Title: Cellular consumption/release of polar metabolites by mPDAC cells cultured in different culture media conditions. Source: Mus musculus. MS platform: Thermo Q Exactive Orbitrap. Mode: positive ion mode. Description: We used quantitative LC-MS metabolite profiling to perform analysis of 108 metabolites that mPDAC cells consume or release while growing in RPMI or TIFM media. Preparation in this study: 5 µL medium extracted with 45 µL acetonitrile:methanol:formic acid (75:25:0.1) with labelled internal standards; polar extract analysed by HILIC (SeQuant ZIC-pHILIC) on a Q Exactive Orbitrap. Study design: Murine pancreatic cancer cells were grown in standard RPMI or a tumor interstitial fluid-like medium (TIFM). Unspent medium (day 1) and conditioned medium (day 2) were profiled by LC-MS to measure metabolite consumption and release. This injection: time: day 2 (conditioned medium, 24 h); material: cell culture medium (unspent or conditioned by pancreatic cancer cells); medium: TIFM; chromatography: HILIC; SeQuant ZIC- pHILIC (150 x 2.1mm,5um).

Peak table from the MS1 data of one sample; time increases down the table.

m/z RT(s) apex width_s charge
141.114 356 8.3e5 242 -
137.036 356 7.0e5 18 -
253.124 356 5.4e5 17 -
141.060 356 4.9e5 14 -
119.036 356 4.1e5 17 -
365.141 356 3.4e5 15 -
523.459 356 3.3e5 24 -
296.063 356 2.0e5 13 -
541.362 356 2.0e5 27 -
329.142 356 1.8e5 17 -
229.200 356 1.6e5 38 -
73.917 356 1.3e5 18 -
79.115 356 1.2e5 17 -
74.238 356 1.1e5 17 -
168.088 358 3.9e5 13 -
138.055 358 2.4e5 6 -
662.502 358 2.4e5 19 -
92.483 358 2.3e5 18 -
301.950 358 2.3e5 25 -
138.031 358 2.2e5 11 -
115.985 358 2.2e5 18 -
149.337 358 2.1e5 14 -
98.822 358 2.0e5 14 -
115.981 358 1.9e5 15 -
256.784 358 1.8e5 35 -
411.561 358 1.8e5 27 -
133.820 358 1.8e5 10 -
179.951 358 1.7e5 8 -
115.943 358 1.5e5 11 -
73.611 358 1.4e5 15 -
70.637 358 1.3e5 13 -
137.027 359 6.8e5 18 -
350.414 359 2.4e5 19 -
115.618 359 1.8e5 22 -
341.048 359 1.8e5 21 -
227.562 359 1.8e5 27 -
237.908 359 1.8e5 28 -
211.765 359 1.8e5 27 -
115.997 359 1.6e5 12 -
865.319 360 3.6e5 30 -
